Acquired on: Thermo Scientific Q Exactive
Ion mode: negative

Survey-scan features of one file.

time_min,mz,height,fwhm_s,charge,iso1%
10.07,101.061,4.1e5,9,-,-
10.07,286.978,1.3e5,36,-,-
10.07,187.003,2.2e5,36,-,-
10.07,624.065,1.2e5,8,-,-
10.08,115.076,3.9e5,117,-,-
10.08,499.051,2.4e5,12,-,-
10.08,521.032,2.0e5,12,1,14
10.08,272.999,1.4e5,40,-,-
10.08,126.011,3.2e5,31,-,-
10.09,119.976,2.8e5,4,-,-
10.10,138.019,4.6e5,3,-,-
10.11,251.017,1.6e5,21,-,-
10.12,125.007,3.9e5,32,-,-
10.12,106.981,1.3e5,38,-,-
10.13,101.061,4.1e5,3,-,-
10.13,277.083,1.6e5,15,-,-
10.13,128.071,1.6e5,54,-,-
10.13,76.970,1.2e5,39,-,-
10.15,124.052,6.0e5,6,-,-
10.15,131.042,1.1e5,13,-,-
10.15,125.004,1.8e5,32,-,-
10.18,356.171,1.3e5,86,-,-
10.19,101.061,4.1e5,3,-,-
10.19,199.170,2.2e5,211,-,-
10.20,124.052,5.4e5,1,-,-
10.22,283.078,2.6e5,30,-,-
10.23,101.061,4.1e5,78,-,-
10.24,124.052,4.9e5,2,-,-
10.25,247.166,1.8e5,13,-,-
10.26,123.963,5.2e5,5,-,-
10.29,134.047,3.9e5,7,-,-
10.30,124.051,5.0e5,6,-,-
10.30,129.056,3.1e5,92,-,-
10.30,123.965,1.9e5,3,-,-
10.32,124.052,3.7e5,2,-,-
10.33,123.962,4.5e5,5,-,-
10.36,130.134,7.3e5,4,-,-
10.37,124.051,4.6e5,4,-,-
10.37,150.039,2.5e5,65,-,-
10.37,130.039,7.2e5,8,1,5
10.38,130.040,6.2e5,3,1,6
10.42,149.047,3.1e5,64,-,-
10.42,124.051,4.2e5,2,-,-
10.43,87.045,2.6e5,71,-,-
10.43,124.050,2.2e5,2,-,-
10.46,123.963,4.0e5,3,-,-
10.47,130.134,4.2e5,2,1,7
10.48,230.046,1.2e5,39,-,-
10.49,130.040,3.8e5,4,-,-
10.50,124.984,1.6e5,9,-,-
10.50,123.963,3.8e5,4,-,-
10.53,124.051,4.0e5,7,-,-
10.53,130.135,3.4e5,4,-,-
10.54,140.035,1.8e5,32,-,-
10.55,124.052,3.5e5,6,-,-
10.57,130.040,3.0e5,3,-,-
10.58,124.050,2.8e5,6,-,-
10.60,123.963,3.1e5,2,-,-
10.62,87.020,1.6e5,32,-,-
10.62,123.964,2.9e5,5,-,-
10.66,130.134,2.2e5,7,-,-
10.68,160.842,9.8e5,1,-,-
10.68,162.839,9.5e5,1,-,-
10.68,195.811,9.0e5,1,-,-
10.68,199.805,5.6e5,1,-,-
10.68,164.836,3.0e5,1,-,-
10.68,187.861,1.6e5,1,-,-
10.68,152.048,1.2e5,42,-,-
10.82,123.962,2.5e5,7,-,-
10.82,130.039,1.3e5,7,-,-
10.82,241.086,1.2e5,46,-,-
10.83,102.056,1.3e5,47,-,-
10.84,177.096,1.5e5,44,-,-
10.85,123.964,2.4e5,3,-,-
10.86,124.051,2.4e5,4,-,-
10.91,123.962,2.1e5,3,-,-
10.94,537.664,1.7e5,21,2,55
10.95,124.052,1.7e5,8,-,-
10.99,116.031,2.0e5,4,-,-
10.99,140.962,1.2e5,4,-,-
10.99,179.988,1.2e5,4,-,-
11.00,209.949,2.7e5,20,-,-
11.01,105.989,9.9e5,89,-,-
11.03,119.947,2.0e5,38,-,-
11.07,93.034,1.2e5,87,-,-
11.08,116.112,2.3e5,6,-,-
11.08,124.052,1.8e5,6,-,-
11.08,141.070,1.2e5,7,-,-
11.09,163.040,1.7e5,63,-,-
11.09,119.050,1.2e5,60,-,-
11.09,514.672,1.9e5,28,-,-
11.12,262.069,2.6e5,39,-,-
11.12,179.989,1.3e5,5,1,10
11.13,525.664,3.1e5,25,2,54
11.13,116.032,2.5e5,5,1,8
11.14,327.063,1.6e5,36,-,-
11.15,141.070,1.3e5,5,-,-
11.15,180.143,1.3e5,5,-,-
11.16,123.964,1.2e5,4,-,-
11.18,124.051,1.9e5,5,-,-
